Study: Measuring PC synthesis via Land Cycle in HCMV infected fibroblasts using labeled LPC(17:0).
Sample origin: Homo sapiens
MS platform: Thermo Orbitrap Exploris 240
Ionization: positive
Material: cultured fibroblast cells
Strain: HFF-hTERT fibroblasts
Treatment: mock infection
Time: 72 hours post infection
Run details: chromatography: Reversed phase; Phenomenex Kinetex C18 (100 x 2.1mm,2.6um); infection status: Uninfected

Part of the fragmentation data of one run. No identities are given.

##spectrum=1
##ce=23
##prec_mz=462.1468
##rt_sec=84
m/z|相対強度
246.7630|100
75.9860|96
109.4853|95
62.8069|88
129.6205|85
97.6534|84
END

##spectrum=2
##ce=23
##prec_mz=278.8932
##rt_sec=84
m/z|相対強度
80.9478|100
119.9231|31
166.0810|29
122.8802|28
64.0376|28
85.9258|26
228.1668|26
135.1421|25
72.0322|25
END

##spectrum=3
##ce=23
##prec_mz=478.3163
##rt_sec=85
m/z|相対強度
261.0232|100
68.0072|98
107.1061|98
196.2399|96
120.9442|84
137.8329|83
114.8425|80
END

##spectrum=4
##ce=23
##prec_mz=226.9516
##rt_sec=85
m/z|相対強度
170.1679|100
92.1196|92
77.9036|88
END

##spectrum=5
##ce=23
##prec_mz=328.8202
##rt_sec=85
m/z|相対強度
202.0656|100
170.8147|56
278.7047|54
229.9698|53
66.0975|52
102.9567|50
74.0882|45
END

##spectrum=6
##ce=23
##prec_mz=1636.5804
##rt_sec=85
m/z|相対強度
202.0658|100
194.9637|74
716.5709|72
289.5331|71
862.7518|71
182.9702|68
248.9939|65
172.1840|65
END

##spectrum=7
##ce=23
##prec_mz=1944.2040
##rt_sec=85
m/z|相対強度
1825.2012|100
262.6834|89
521.1558|88
631.3282|84
168.7461|80
475.2130|80
END

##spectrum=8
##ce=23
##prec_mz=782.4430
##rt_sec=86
m/z|相対強度
432.6937|100
548.6105|80
430.6967|75
490.6522|68
550.6078|42
488.6549|40
256.8206|33
606.5684|27
608.5659|27
374.7348|26
434.6902|25
546.6124|25
372.7383|24
314.7800|19
254.8248|13
196.8656|12
428.7010|12
258.8182|11
END

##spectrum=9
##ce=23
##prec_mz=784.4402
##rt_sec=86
m/z|相対強度
432.6932|100
550.6070|80
490.6519|75
434.6902|72
430.6968|57
548.6092|44
608.5646|44
374.7342|38
552.6040|35
372.7382|29
256.8207|27
610.5639|21
376.7314|20
316.7769|19
488.6555|19
258.8188|19
254.8245|18
314.7812|14
END

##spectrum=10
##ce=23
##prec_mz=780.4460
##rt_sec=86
m/z|相対強度
430.6969|100
488.6557|60
546.6141|58
548.6111|57
432.6934|54
490.6525|43
428.7007|36
372.7383|30
606.5688|26
604.5720|20
256.8207|19
254.8237|18
314.7793|17
486.6609|17
370.7405|14
374.7361|10
312.7829|10
664.5291|10
END

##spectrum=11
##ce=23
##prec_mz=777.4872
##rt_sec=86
m/z|相対強度
546.6150|100
428.7009|92
430.6974|92
488.6559|68
82.9449|41
254.8242|38
604.5698|31
115.8359|29
730.8152|29
212.0630|27
390.2350|27
486.6587|27
341.2358|27
539.8862|26
188.7850|24
END

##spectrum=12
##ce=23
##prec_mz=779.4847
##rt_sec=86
m/z|相対強度
430.6971|100
432.6943|57
488.6561|57
548.6117|55
546.6135|50
490.6520|44
372.7381|41
254.8246|34
256.8213|24
82.9450|24
604.5724|23
428.7004|21
544.6167|19
606.5715|19
430.7280|17
196.8660|17
669.0948|16
424.2209|13
END

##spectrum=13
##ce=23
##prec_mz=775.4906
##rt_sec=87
m/z|相対強度
486.6621|100
85.0535|54
426.6743|54
370.7419|52
710.0972|52
558.7722|51
546.5450|51
174.8959|50
460.2756|50
770.3698|50
102.1267|49
END

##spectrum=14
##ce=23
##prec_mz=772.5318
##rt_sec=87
m/z|相対強度
202.0887|100
80.9480|97
424.6778|85
369.1230|79
422.6831|77
239.0956|68
540.5976|58
475.8980|55
180.2211|53
521.6682|51
333.2385|51
396.3424|51
392.7943|49
373.1519|48
142.0404|48
150.0757|46
END

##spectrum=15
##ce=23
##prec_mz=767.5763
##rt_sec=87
m/z|相対強度
325.9473|100
394.3765|85
238.2962|85
385.1352|81
203.0709|79
END

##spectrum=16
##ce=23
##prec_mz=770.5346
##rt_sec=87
m/z|相対強度
202.0887|100
653.7147|80
80.9478|76
192.0126|72
331.9101|70
353.0122|69
365.6519|66
225.0119|64
714.9937|63
175.0084|62
353.9109|58
301.7076|58
181.0984|58
END

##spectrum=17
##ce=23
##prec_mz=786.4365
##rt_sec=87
m/z|相対強度
434.6902|100
432.6931|71
550.6077|56
552.6047|55
436.6869|43
490.6520|37
610.5638|34
374.7342|25
376.7327|22
430.6964|20
256.8208|19
316.7761|17
608.5653|16
258.8184|15
548.6111|15
198.8626|13
554.6014|12
372.7379|10
END

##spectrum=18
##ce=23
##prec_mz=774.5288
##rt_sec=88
m/z|相対強度
424.6805|100
426.6761|48
422.6821|35
540.5993|35
289.2924|34
272.8450|29
323.0553|26
END

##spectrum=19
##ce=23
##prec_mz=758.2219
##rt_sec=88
m/z|相対強度
299.0617|100
429.0891|65
503.1075|50
355.0696|38
415.0364|38
281.0513|31
359.0282|27
221.0849|16
239.0956|11
225.0432|11
341.0182|11
149.0451|9
167.0557|9
295.1021|8
758.2167|6
231.8264|5
162.1082|5
107.1036|5
END

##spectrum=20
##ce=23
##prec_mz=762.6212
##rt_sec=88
m/z|相対強度
735.3466|100
154.0137|96
430.6984|91
301.0611|84
END

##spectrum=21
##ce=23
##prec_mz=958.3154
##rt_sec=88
m/z|相対強度
548.6107|100
666.5248|97
550.6082|72
664.5272|67
608.5665|59
668.5211|48
606.5687|45
784.4408|36
782.4406|34
546.6149|33
490.6511|33
430.6958|33
488.6557|29
724.4850|24
432.6944|23
552.6062|20
662.5312|17
604.5718|16
END

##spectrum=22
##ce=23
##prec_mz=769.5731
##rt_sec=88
m/z|相対強度
202.0888|100
671.1860|80
432.8551|76
202.0965|74
366.0725|69
455.9431|66
131.8715|62
401.9093|62
END

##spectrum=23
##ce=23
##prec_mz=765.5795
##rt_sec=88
m/z|相対強度
81.8306|100
471.6270|98
106.8523|97
91.5697|88
83.6860|78
80.4636|77
94.9403|73
END

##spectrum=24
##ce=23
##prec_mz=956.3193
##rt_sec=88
m/z|相対強度
664.5275|100
548.6104|97
666.5236|74
546.6138|73
606.5682|63
490.6530|50
782.4404|46
662.5325|46
488.6564|40
550.6054|39
432.6921|37
430.6970|34
722.4865|32
604.5718|31
780.4449|31
608.5663|30
724.4827|21
428.7000|20
END

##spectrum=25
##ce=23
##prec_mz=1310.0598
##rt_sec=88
m/z|相対強度
784.4387|100
782.4417|86
786.4357|48
780.4448|42
960.3106|12
958.3184|11
788.4334|7
778.4492|7
956.3116|6
1018.2685|5
1016.2723|4
666.5238|4
962.3100|4
664.5298|3
668.5228|2
202.0888|2
954.3177|2
646.7708|2
END

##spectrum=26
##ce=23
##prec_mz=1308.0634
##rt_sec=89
m/z|相対強度
782.4416|100
784.4384|63
780.4446|58
778.4490|17
958.3157|17
786.4362|11
956.3173|11
664.5255|6
960.3093|5
1016.2778|4
954.3218|4
666.5249|4
1014.2779|4
1018.2728|3
668.5228|2
724.4851|2
780.3526|2
546.6115|1
END

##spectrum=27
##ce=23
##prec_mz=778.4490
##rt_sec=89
m/z|相対強度
430.6964|100
428.7000|93
546.6133|93
488.6546|87
486.6584|51
604.5719|44
544.6184|40
370.7412|37
254.8234|34
372.7374|31
312.7820|24
256.8205|20
662.5294|14
314.7794|14
602.5731|13
196.8654|9
82.9447|6
198.8624|5
END

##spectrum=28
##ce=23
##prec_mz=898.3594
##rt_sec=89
m/z|相対強度
548.6087|100
546.6131|54
432.6943|45
664.5273|44
430.6965|44
490.6516|41
608.5653|36
550.6078|33
606.5696|33
666.5237|30
782.4427|28
780.4470|26
488.6547|25
604.5710|21
784.4379|21
256.8205|20
372.7368|19
116.9270|16
END

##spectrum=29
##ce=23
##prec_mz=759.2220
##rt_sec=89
m/z|相対強度
299.0619|100
359.0282|67
430.0893|62
300.0623|61
504.1085|58
281.0511|52
429.0891|48
415.0361|40
416.0376|38
360.0297|31
503.1069|31
355.0706|31
356.0723|30
239.0953|26
221.0846|23
149.0450|21
282.0532|15
621.9083|14
END

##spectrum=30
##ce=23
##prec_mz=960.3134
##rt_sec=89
m/z|相対強度
668.5223|100
550.6080|91
666.5237|85
548.6104|78
608.5666|51
610.5637|50
432.6921|44
490.6535|42
786.4399|38
552.6046|34
784.4408|29
664.5284|29
606.5705|26
670.5212|26
726.4771|24
488.6548|22
434.6901|21
546.6151|19
END

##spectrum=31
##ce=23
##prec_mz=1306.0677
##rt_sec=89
m/z|相対強度
780.4446|100
782.4414|94
778.4480|38
784.4388|30
956.3167|18
954.3162|10
958.3141|8
786.4411|6
1014.2769|6
664.5287|5
666.5261|4
776.4501|4
1016.2808|3
788.4335|3
722.4849|2
1012.2765|2
724.4864|2
662.5309|2
END

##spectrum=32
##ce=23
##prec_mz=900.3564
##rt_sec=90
m/z|相対強度
548.6111|100
550.6080|97
432.6937|74
608.5658|60
490.6522|50
430.6974|40
666.5276|34
202.0657|29
256.8205|27
784.4372|26
492.6509|24
546.6142|24
782.4421|23
606.5697|20
314.7795|19
138.9066|18
726.4838|18
639.7972|17
END

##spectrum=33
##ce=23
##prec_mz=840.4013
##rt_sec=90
m/z|相対強度
782.4410|100
548.6110|84
780.4465|81
256.8214|61
784.4399|55
490.6523|52
546.6147|50
430.6966|49
606.5694|45
432.6942|44
664.5302|40
138.9064|38
196.8651|38
608.5648|36
254.8238|34
550.6072|34
488.6548|32
778.4491|31
END

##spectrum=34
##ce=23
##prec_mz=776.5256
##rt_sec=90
m/z|相対強度
428.7001|100
544.6171|58
486.6588|53
602.5757|38
254.8247|20
370.7424|19
312.7833|17
660.5372|10
426.6772|8
196.8648|8
101.9263|7
107.0420|7
187.7937|7
418.1641|6
489.0844|6
END

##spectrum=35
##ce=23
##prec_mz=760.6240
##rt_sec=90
m/z|相対強度
299.0605|100
301.0591|90
431.0885|78
505.1060|69
300.0633|63
417.0350|63
281.0524|54
239.0950|52
429.0895|49
430.0905|49
415.0382|45
504.1088|44
202.0655|43
357.0683|37
356.0686|34
149.0450|34
360.0297|31
282.0519|27
END

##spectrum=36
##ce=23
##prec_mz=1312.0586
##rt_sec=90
m/z|相対強度
784.4387|100
786.4367|80
782.4423|57
788.4322|26
780.4450|21
960.3074|13
962.3098|12
958.3159|9
1020.2736|5
666.5247|5
964.3094|4
668.5250|4
778.4473|4
202.0656|4
1018.2700|3
550.6063|3
664.5341|2
957.3051|2
END

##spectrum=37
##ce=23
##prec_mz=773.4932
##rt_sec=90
m/z|相対強度
372.8705|100
191.7914|98
315.2405|95
221.0858|93
END

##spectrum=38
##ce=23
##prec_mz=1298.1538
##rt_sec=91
m/z|相対強度
782.4415|100
780.4447|72
784.4402|63
958.3141|26
956.3183|25
776.4498|25
778.4490|20
786.4365|18
954.3166|14
960.3073|12
138.9067|10
788.4371|8
1016.2771|7
925.3284|6
768.4608|6
834.2061|6
196.8652|6
455.1555|6
END

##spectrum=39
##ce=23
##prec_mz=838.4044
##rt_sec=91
m/z|相対強度
546.6137|100
548.6115|93
778.4456|81
488.6570|69
782.4464|61
780.4462|60
430.6968|52
254.8245|52
490.6522|51
604.5700|43
196.8645|39
606.5698|34
256.8212|32
662.5283|30
370.7386|30
450.3042|29
273.0986|28
144.8940|27
END

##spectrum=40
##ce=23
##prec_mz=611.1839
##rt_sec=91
m/z|相対強度
356.0703|100
355.0704|92
258.8182|27
256.8208|24
611.1855|21
202.0656|16
239.0947|15
221.0842|15
240.0965|14
376.7319|13
416.0364|12
80.9479|10
198.8614|9
490.0565|9
374.7346|8
285.0099|8
316.7750|8
372.1021|7
END

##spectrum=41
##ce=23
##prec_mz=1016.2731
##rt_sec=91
m/z|相対強度
666.5244|100
664.5273|71
548.6100|63
782.4428|62
550.6056|53
606.5665|39
546.6158|37
784.4370|36
668.5220|35
432.6934|34
780.4466|33
608.5646|33
490.6526|29
724.4835|25
430.6977|24
662.5309|23
488.6550|22
726.4813|18
END

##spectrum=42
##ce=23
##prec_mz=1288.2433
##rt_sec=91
m/z|相対強度
958.3162|100
782.4393|92
780.4457|74
956.3117|65
784.4378|54
778.4490|34
960.3146|33
954.3232|27
986.2943|17
786.4348|17
1014.2781|16
1016.2800|16
968.2990|14
776.4518|13
952.3255|12
1076.2322|12
421.3193|11
312.6784|11
END

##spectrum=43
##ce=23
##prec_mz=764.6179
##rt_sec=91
m/z|相対強度
497.4799|100
222.0062|86
163.0255|82
255.2421|78
END

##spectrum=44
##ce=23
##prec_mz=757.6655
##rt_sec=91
m/z|相対強度
299.0619|100
429.0886|74
503.1078|59
281.0511|51
359.0277|50
415.0356|40
355.0703|36
221.0844|20
239.0953|20
225.0439|15
341.0188|15
167.0556|10
149.0447|9
295.1035|8
362.7394|7
414.4254|6
81.9744|6
167.0282|6
END

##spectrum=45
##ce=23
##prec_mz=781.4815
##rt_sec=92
m/z|相対強度
432.6938|100
430.6977|87
490.6536|62
548.6103|59
82.9450|34
372.7384|33
488.6560|32
606.5693|29
608.5670|28
256.8212|25
546.6119|25
550.6080|22
434.6922|22
374.7358|21
198.8631|21
202.0658|18
314.7820|18
254.8249|17
END

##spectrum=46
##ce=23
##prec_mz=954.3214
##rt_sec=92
m/z|相対強度
546.6131|100
664.5280|90
662.5317|69
548.6115|57
604.5710|55
488.6563|43
780.4438|38
430.6962|35
606.5699|32
428.6998|22
722.4888|21
544.6165|21
254.8241|17
778.4473|17
372.7381|14
490.6508|11
256.8202|11
138.9066|11
END

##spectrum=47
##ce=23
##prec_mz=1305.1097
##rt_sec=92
m/z|相対強度
780.4452|100
782.4419|93
784.4395|85
778.4476|39
786.4364|34
956.3201|17
960.3144|17
958.3155|16
788.4366|10
954.3227|8
202.0889|8
780.5296|7
666.5206|6
796.4186|5
948.3176|5
883.6908|5
1107.4502|5
430.1685|5
END

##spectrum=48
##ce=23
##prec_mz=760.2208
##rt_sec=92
m/z|相対強度
299.0614|100
505.1081|76
301.0595|51
300.0629|46
431.0870|43
361.0262|38
429.0892|34
355.0694|33
503.1066|33
239.0959|30
417.0350|29
416.0372|28
281.0519|28
225.0442|27
149.0451|26
504.1081|21
649.2336|19
283.0483|19
END

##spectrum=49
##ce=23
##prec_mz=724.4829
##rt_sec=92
m/z|相対強度
256.8206|100
374.7350|81
372.7379|79
254.8235|66
432.6939|53
258.8181|46
430.6966|44
490.6519|37
492.6509|26
488.6543|23
434.6910|22
376.7335|20
80.9479|19
548.6119|17
314.7793|15
196.8654|14
316.7768|13
370.7413|12
END

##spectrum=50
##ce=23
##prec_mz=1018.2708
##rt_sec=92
m/z|相対強度
666.5256|100
668.5215|81
784.4417|77
550.6073|73
548.6111|65
664.5273|59
606.5689|50
432.6955|40
786.4367|32
608.5666|32
610.5637|32
490.6528|30
434.6918|29
782.4441|27
670.5194|27
552.6047|23
546.6138|19
724.4871|17
END

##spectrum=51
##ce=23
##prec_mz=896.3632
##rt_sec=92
m/z|相対強度
546.6139|100
664.5275|64
430.6974|50
548.6095|48
488.6519|41
604.5703|40
544.6180|34
606.5717|34
662.5275|29
256.8210|26
372.7361|21
556.8266|21
420.0250|20
254.8242|20
448.2373|20
332.7601|20
399.4907|17
END

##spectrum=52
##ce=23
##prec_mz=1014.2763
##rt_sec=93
m/z|相対強度
664.5269|100
782.4434|51
548.6101|50
546.6121|46
780.4459|39
666.5213|37
662.5322|37
604.5718|32
722.4890|29
606.5698|28
432.6933|22
430.6953|21
550.6069|16
724.4880|16
490.6513|15
428.7009|14
488.6562|12
778.4484|12
END

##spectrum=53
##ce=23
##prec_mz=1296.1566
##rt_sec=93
m/z|相対強度
780.4445|100
782.4406|97
778.4456|43
784.4340|39
956.3206|19
954.3223|19
786.4363|16
958.3122|14
1016.2617|10
788.4381|9
228.9391|8
966.3124|8
427.9546|7
430.8311|7
264.8473|7
END

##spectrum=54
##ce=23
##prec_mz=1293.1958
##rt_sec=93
m/z|相対強度
782.4421|100
780.4428|86
784.4401|76
958.3141|35
778.4518|33
786.4362|22
956.3242|22
1016.2719|20
960.3147|12
1014.2838|10
788.4350|10
804.1386|8
1005.3723|8
971.0439|8
441.5171|8
379.8278|8
471.5775|8
430.1145|7
END

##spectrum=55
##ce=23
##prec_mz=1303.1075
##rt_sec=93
m/z|相対強度
780.4453|100
782.4421|94
784.4395|67
778.4487|46
956.3232|21
786.4376|20
958.3167|19
954.3231|13
780.5312|8
788.4343|8
960.3137|7
776.4503|7
256.8210|6
952.3169|5
660.4608|5
579.9351|5
381.2444|4
236.0330|4
END

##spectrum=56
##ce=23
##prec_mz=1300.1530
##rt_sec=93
m/z|相対強度
782.4420|100
784.4387|100
778.4483|77
780.4463|46
776.4520|35
786.4371|34
958.3187|24
956.3209|21
960.3151|21
952.3225|14
788.4299|10
954.3122|10
962.3077|8
983.9905|7
1138.9741|7
918.7220|6
482.2698|6
290.2936|6
END

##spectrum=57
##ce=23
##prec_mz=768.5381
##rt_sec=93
m/z|相対強度
260.0484|100
504.6862|92
406.6608|83
321.8181|81
END

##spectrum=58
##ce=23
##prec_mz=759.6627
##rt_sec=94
m/z|相対強度
299.0619|100
429.0891|42
504.1075|39
355.0699|38
281.0515|38
356.0717|31
300.0632|30
416.0374|28
359.0286|27
430.0887|27
415.0373|26
503.1075|23
431.0881|21
360.0300|21
149.0452|17
239.0956|17
505.1049|17
417.0351|16
END

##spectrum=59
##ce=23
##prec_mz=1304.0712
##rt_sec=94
m/z|相対強度
780.4453|100
778.4481|61
782.4421|50
954.3222|15
956.3166|13
776.4469|11
784.4402|11
786.4363|9
788.4341|6
1014.2800|4
952.3236|4
662.5302|4
664.5285|4
960.3116|3
202.0888|3
1012.2816|3
962.3123|2
798.4186|2
END

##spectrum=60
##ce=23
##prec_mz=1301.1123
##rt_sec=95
m/z|相対強度
780.4451|100
782.4420|92
778.4480|54
784.4390|38
956.3210|17
954.3193|15
786.4384|13
788.4331|10
776.4484|10
958.3119|7
798.4111|6
498.2175|6
627.6163|5
452.8777|5
482.5221|5
428.3775|5
163.9303|4
END

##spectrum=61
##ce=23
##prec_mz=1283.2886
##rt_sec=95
m/z|相対強度
782.4423|100
780.4446|68
1016.2681|56
784.4381|55
1018.2730|40
1014.2792|40
778.4495|21
625.9410|13
322.9557|13
1086.3114|12
649.8633|12
764.3336|12
384.0211|12
263.7170|10
END

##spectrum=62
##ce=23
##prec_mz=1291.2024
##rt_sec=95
m/z|相対強度
782.4412|100
780.4442|88
784.4393|44
778.4498|36
956.3175|31
1016.2676|19
954.3193|17
786.4371|16
1012.2819|15
958.3135|15
788.4333|14
1014.2740|14
689.1969|10
1022.2571|10
673.3090|9
247.2810|8
165.1161|8
END

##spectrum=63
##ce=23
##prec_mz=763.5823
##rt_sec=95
m/z|相対強度
202.0658|100
665.1168|74
389.7314|68
336.8356|68
365.3034|66
117.8738|61
241.8266|58
END

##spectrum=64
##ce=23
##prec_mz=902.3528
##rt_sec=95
m/z|相対強度
550.6072|100
432.6937|63
608.5669|58
492.6507|45
202.0888|43
552.6055|42
548.6092|36
668.5245|32
434.6916|29
394.3027|25
256.8227|23
338.0718|22
509.7578|21
315.6580|19
END

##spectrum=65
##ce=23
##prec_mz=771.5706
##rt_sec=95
m/z|相対強度
80.9478|100
290.0065|91
488.5201|88
312.3456|76
577.0520|75
518.6835|74
330.2450|72
309.7790|71
381.3557|70
253.8761|69
331.0039|66
307.2089|63
END

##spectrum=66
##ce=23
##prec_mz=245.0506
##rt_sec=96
m/z|相対強度
231.0350|100
245.0508|27
201.0244|13
213.0246|6
63.8995|4
END

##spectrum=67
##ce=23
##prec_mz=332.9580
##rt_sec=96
m/z|相対強度
332.9577|100
291.0018|10
318.9421|9
276.9861|2
306.9396|1
256.0829|1
224.8275|1
95.8908|1
53.0434|1
END

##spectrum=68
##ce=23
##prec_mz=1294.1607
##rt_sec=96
m/z|相対強度
784.4396|100
782.4427|100
780.4445|61
786.4364|40
778.4478|30
958.3176|20
776.4545|15
960.3126|15
202.0887|15
956.3200|13
784.3584|12
385.0356|10
841.3138|9
937.9854|9
1145.3671|9
636.4667|9
381.2440|8
384.0925|7
END

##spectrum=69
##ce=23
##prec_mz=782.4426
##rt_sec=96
m/z|相対強度
432.6935|100
430.6965|79
548.6107|72
490.6522|68
488.6546|43
550.6081|40
372.7381|30
608.5665|29
256.8208|28
606.5692|28
546.6135|27
434.6906|26
374.7349|24
314.7796|15
254.8241|14
428.7005|12
370.7411|11
316.7768|11
END

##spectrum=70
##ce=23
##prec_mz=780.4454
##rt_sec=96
m/z|相対強度
430.6963|100
488.6548|70
546.6137|57
548.6108|52
432.6935|46
490.6516|43
428.6998|37
372.7374|29
606.5687|29
254.8232|23
256.8203|21
314.7796|16
604.5723|16
370.7404|15
486.6578|15
374.7354|10
196.8652|9
312.7829|9
END

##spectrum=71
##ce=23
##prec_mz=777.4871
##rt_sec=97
m/z|相対強度
430.6973|100
546.6143|88
488.6562|76
428.7009|69
604.5692|29
486.6577|26
99.8822|25
170.1855|24
405.2515|24
505.6051|22
256.8188|22
500.5348|22
634.0891|21
766.3035|21
196.8652|20
312.2085|20
484.7118|20
232.8905|19
END

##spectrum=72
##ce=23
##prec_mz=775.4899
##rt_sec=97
m/z|相対強度
428.6992|100
254.8216|96
244.9779|92
624.5902|81
567.4604|80
END

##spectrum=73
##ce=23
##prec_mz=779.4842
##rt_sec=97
m/z|相対強度
430.6971|100
488.6539|53
546.6131|43
490.6526|43
432.6951|41
428.7000|30
548.6096|29
372.7388|28
254.8248|27
256.8209|26
606.5684|23
196.8652|23
486.6581|21
314.7785|18
370.7411|14
241.7781|14
604.5739|14
138.9068|12
END

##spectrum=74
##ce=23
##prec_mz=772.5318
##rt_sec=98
m/z|相対強度
239.0946|100
357.1973|73
198.1572|73
118.0466|68
235.2583|64
330.9823|63
111.9622|63
202.1203|59
125.0730|59
END
